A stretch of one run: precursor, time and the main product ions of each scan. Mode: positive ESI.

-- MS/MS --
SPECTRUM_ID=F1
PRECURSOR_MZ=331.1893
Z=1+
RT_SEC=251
m/z (Th)	Rel. Int.
121.0664	0.34
133.1012	0.35
147.0803	0.42
149.0596	0.32
187.1115	0.58
225.1270	0.29
251.1790	0.59
267.1740	0.71
269.1895	0.65
285.1845	0.51
287.1999	1.00
297.1842	0.53
313.1792	0.70
315.1945	0.56

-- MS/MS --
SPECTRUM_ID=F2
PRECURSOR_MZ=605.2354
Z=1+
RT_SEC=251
m/z (Th)	Rel. Int.
95.0867	0.02
105.0711	0.01
137.0600	0.06
140.0693	0.01
147.0451	0.01
151.0403	0.02
151.0765	0.01
159.0438	0.12
163.0765	0.01
189.1294	0.01
203.0710	0.02
380.1298	0.04
447.3552	0.01
605.2349	1.00

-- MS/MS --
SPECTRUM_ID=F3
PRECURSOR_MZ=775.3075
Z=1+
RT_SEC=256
m/z (Th)	Rel. Int.
111.0419	0.08
137.0611	0.02
159.0415	0.71
160.0479	0.04
369.1312	0.03
384.1540	0.13
385.1601	0.08
413.1361	0.04
775.3074	1.00

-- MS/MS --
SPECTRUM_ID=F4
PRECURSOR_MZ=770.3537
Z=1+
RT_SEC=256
m/z (Th)	Rel. Int.
131.0492	0.10
137.0596	1.00
138.0631	0.08
147.0439	0.08
151.0751	0.21
161.0594	0.10
163.0751	0.23
167.0703	0.09
175.0752	0.13
177.0543	0.16
189.0908	0.08
287.1274	0.13
351.1584	0.12
493.2216	0.07

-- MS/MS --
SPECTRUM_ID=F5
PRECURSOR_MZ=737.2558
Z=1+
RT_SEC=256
m/z (Th)	Rel. Int.
137.0598	0.05
159.0416	0.10
200.0443	0.15
202.0599	0.14
365.0995	0.07
379.1159	0.06
380.1225	1.00
381.1269	0.26
737.2558	0.74

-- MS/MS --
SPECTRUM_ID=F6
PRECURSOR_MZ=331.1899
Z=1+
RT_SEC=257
m/z (Th)	Rel. Int.
81.0704	0.10
95.0859	0.10
107.0859	0.10
121.1013	0.10
149.0597	0.14
173.1348	0.14
203.1064	0.32
267.1739	0.25
269.1898	0.12
285.1840	0.12
287.2002	0.13
313.1800	0.09
315.1950	0.18
331.1888	1.00

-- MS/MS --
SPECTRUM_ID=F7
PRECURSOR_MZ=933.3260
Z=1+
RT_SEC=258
m/z (Th)	Rel. Int.
123.0053	0.08
137.0599	0.05
159.0416	1.00
160.0481	0.07
202.0633	0.05
259.0579	0.09
380.1228	0.13
396.1175	0.21
397.1218	0.05
575.1869	0.08
576.2012	0.03
933.3306	0.17

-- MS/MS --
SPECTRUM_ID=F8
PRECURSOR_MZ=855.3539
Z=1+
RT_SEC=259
m/z (Th)	Rel. Int.
111.0432	0.03
137.0613	0.10
140.0681	0.11
147.0456	0.08
151.0411	0.02
159.0415	0.39
160.0459	0.02
163.0770	0.02
179.0708	0.02
384.1593	0.03
385.1665	0.02
463.1730	0.12
493.1904	0.02
855.3542	1.00

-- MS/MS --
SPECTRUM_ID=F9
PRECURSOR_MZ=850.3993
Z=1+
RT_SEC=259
m/z (Th)	Rel. Int.
137.0597	0.49
151.0389	0.22
151.0752	0.08
215.1099	0.06
327.1650	0.07
363.1588	0.08
367.1538	0.38
368.1572	0.10
381.1689	0.14
391.1620	0.06
409.1644	0.26
410.1761	0.08
441.1902	1.00
442.1930	0.27

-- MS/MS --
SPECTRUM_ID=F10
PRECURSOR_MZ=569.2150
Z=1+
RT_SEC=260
m/z (Th)	Rel. Int.
91.0556	0.32
135.0440	0.18
137.0597	1.00
147.0439	0.42
151.0390	0.17
161.0597	0.30
167.0702	0.40
179.0702	0.83
223.0754	0.30
225.0908	0.43
237.0909	0.19
263.0742	0.22
282.0881	0.16
373.1428	0.17

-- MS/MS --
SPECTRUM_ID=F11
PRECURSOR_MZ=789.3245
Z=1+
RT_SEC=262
m/z (Th)	Rel. Int.
111.0419	0.08
137.0613	0.04
140.0695	0.02
147.0460	0.04
159.0416	0.71
160.0475	0.06
369.1311	0.05
384.1540	0.06
385.1611	0.11
427.1592	0.04
789.3234	1.00

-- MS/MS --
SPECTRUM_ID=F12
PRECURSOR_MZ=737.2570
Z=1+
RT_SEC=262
m/z (Th)	Rel. Int.
107.0117	0.02
137.0599	0.09
140.0703	0.03
159.0416	0.40
160.0474	0.03
200.0473	0.03
202.0630	0.03
379.1193	0.02
380.1222	0.34
381.1286	0.12
382.1365	0.01
501.1617	0.04
515.1779	0.01
737.2559	1.00

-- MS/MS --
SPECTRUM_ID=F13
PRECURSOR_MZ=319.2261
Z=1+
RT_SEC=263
m/z (Th)	Rel. Int.
109.1014	0.32
123.1170	0.24
133.1029	0.19
147.1167	0.26
151.1117	0.25
159.1167	0.16
173.1323	0.16
193.1223	0.18
199.1481	0.17
255.2104	0.67
256.2138	0.18
273.2209	1.00
274.2244	0.28
301.2155	0.43

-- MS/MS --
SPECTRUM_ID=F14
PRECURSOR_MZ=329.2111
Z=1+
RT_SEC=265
m/z (Th)	Rel. Int.
145.1010	0.11
161.0596	0.09
195.1168	0.08
201.0909	0.12
203.1067	0.16
211.1479	0.15
227.1066	0.08
251.1790	0.30
269.1896	1.00
270.1930	0.27
271.0600	0.10
283.1688	0.08
311.1999	0.70
312.2035	0.21

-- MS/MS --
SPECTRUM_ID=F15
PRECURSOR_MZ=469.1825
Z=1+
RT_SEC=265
m/z (Th)	Rel. Int.
107.0859	0.16
119.0858	0.15
121.1015	0.14
133.1012	0.16
137.0597	0.21
175.1116	0.12
187.1508	0.15
201.1638	0.13
203.1426	0.19
229.1584	0.14
363.1213	0.25
419.1474	0.20
423.3268	0.16
469.1802	1.00

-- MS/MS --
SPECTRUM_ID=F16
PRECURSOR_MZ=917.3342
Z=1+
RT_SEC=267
m/z (Th)	Rel. Int.
159.0415	0.12
202.0598	0.18
365.0989	0.10
379.1152	0.05
380.1225	1.00
381.1264	0.24
559.1915	0.04
917.3318	0.13

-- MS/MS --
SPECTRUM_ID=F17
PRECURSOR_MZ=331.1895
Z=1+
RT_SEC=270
m/z (Th)	Rel. Int.
81.0704	0.43
95.0859	0.40
107.0858	0.39
109.1014	0.52
149.0596	0.62
163.0775	0.47
203.1064	1.00
267.1739	0.65
269.1896	0.53
279.2314	0.54
285.1846	0.91
287.1997	0.75
313.1793	0.45
315.1940	0.60

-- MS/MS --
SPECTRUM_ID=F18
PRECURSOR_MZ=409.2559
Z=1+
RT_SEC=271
m/z (Th)	Rel. Int.
81.0709	0.03
95.0870	0.03
109.1023	0.02
133.1021	0.02
137.0612	0.05
145.1025	0.02
175.0779	0.06
263.1066	0.06
276.0816	0.03
291.1013	0.17
308.1063	0.03
323.0922	0.02
323.1272	0.38
409.2553	1.00

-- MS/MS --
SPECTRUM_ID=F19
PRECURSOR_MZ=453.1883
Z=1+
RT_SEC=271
m/z (Th)	Rel. Int.
81.0712	0.01
95.0870	0.01
107.0870	0.01
109.1025	0.01
121.1024	0.01
133.1028	0.01
137.0613	0.01
151.0768	0.01
201.1662	0.01
301.1456	0.01
319.1211	0.01
413.2659	0.08
414.2714	0.01
453.1873	1.00

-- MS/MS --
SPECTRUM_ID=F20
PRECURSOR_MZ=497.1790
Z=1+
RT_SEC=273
m/z (Th)	Rel. Int.
119.0493	0.14
121.0664	0.11
137.0597	0.59
147.0439	0.47
161.0618	0.14
167.0338	0.58
179.0701	0.38
295.0602	0.11
301.1071	1.00
301.1421	0.14
302.1103	0.24
315.0856	0.11
327.0859	0.32
461.1596	0.12

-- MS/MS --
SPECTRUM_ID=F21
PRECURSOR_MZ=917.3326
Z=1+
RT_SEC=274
m/z (Th)	Rel. Int.
107.0119	0.06
159.0415	0.87
160.0475	0.08
202.0597	0.08
365.0985	0.04
379.1151	0.10
380.1224	1.00
381.1267	0.25
382.1379	0.03
529.1841	0.05
559.1929	0.20
560.1970	0.07
917.3324	0.22

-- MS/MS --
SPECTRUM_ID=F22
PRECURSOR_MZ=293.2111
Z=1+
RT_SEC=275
m/z (Th)	Rel. Int.
81.0704	0.92
93.0703	0.72
95.0859	1.00
99.0808	0.51
107.0494	0.59
107.0858	0.47
121.1013	0.58
135.1185	0.52
151.1115	0.47
163.1115	0.78
229.1945	0.56
275.2001	1.00
277.2206	0.51
293.2148	0.85

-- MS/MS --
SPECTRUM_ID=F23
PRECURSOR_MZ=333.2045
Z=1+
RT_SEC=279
m/z (Th)	Rel. Int.
109.1014	0.22
133.1030	0.21
171.1191	0.24
173.1324	0.27
201.1635	0.21
253.1947	0.33
269.1901	0.26
271.2054	0.66
287.2006	0.32
289.2153	0.23
299.2000	0.30
315.1953	0.31
317.2102	0.24
333.2041	1.00

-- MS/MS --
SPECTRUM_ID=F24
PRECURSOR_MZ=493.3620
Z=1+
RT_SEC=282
m/z (Th)	Rel. Int.
137.0596	0.15
147.0441	0.04
151.0752	0.05
163.0752	0.03
250.1415	0.04
250.1532	0.05
250.1774	1.00
251.1808	0.16
266.1723	0.53
267.1755	0.09

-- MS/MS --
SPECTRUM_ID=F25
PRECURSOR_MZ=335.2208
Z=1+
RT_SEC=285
m/z (Th)	Rel. Int.
81.0704	0.09
89.0602	0.27
93.0703	0.12
95.0859	0.13
109.1015	0.20
135.1168	0.10
145.1011	0.10
181.1221	0.11
201.1636	0.69
202.1670	0.13
271.2051	0.18
307.1226	0.11
317.2107	0.14
335.2189	1.00

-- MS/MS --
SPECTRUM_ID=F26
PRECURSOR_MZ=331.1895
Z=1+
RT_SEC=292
m/z (Th)	Rel. Int.
81.0705	0.51
93.0702	0.30
95.0859	0.43
107.0858	0.38
109.1026	0.44
121.1027	0.37
133.1012	0.33
203.1066	0.35
267.1739	0.38
269.1896	0.44
285.1843	0.68
287.1997	0.55
315.1952	0.38
331.1881	1.00

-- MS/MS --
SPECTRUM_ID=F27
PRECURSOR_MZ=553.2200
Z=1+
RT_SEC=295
m/z (Th)	Rel. Int.
115.0544	0.10
137.0596	0.16
140.0681	0.04
147.0439	0.12
153.0527	0.14
197.0959	0.08
205.0857	0.08
213.0909	0.07
225.0907	1.00
226.0941	0.19
279.1014	0.05
311.1272	0.06
329.1379	0.48
330.1412	0.12

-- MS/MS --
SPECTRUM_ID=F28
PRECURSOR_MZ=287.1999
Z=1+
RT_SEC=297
m/z (Th)	Rel. Int.
81.0704	0.59
95.0859	0.67
107.0858	0.67
109.1014	1.00
133.1012	0.67
135.1169	0.93
161.1323	0.73
173.1324	0.63
213.1273	0.73
227.1428	0.69
241.1947	0.56
243.2104	0.88
269.1943	0.65
269.2304	0.59

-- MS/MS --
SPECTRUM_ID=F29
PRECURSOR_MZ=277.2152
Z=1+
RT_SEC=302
m/z (Th)	Rel. Int.
81.0704	1.00
93.0703	0.83
95.0859	0.90
107.0858	0.64
109.1013	0.63
121.1012	1.00
123.1168	0.54
133.1011	0.45
135.1168	0.81
147.1167	0.55
149.0232	0.46
149.1324	0.89
231.1740	0.57
262.0807	0.45

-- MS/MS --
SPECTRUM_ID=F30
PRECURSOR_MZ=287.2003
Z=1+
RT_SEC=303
m/z (Th)	Rel. Int.
81.0704	0.84
95.0859	0.97
107.0858	0.75
109.1014	1.00
121.1013	0.81
133.1011	0.83
135.1168	0.65
147.1167	0.72
159.1167	0.66
161.0594	0.77
241.1951	0.98
243.2106	0.73
259.2097	0.71
269.1942	0.72

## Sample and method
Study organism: Homo sapiens
Instrument: Q Exactive
Preparation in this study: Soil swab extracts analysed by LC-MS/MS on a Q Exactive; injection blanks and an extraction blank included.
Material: soil beneath corpse left hip
Treatment: corpse decomposition
Setting: pine forest
Time: 2 days since placement
Health: pre rupture
Title: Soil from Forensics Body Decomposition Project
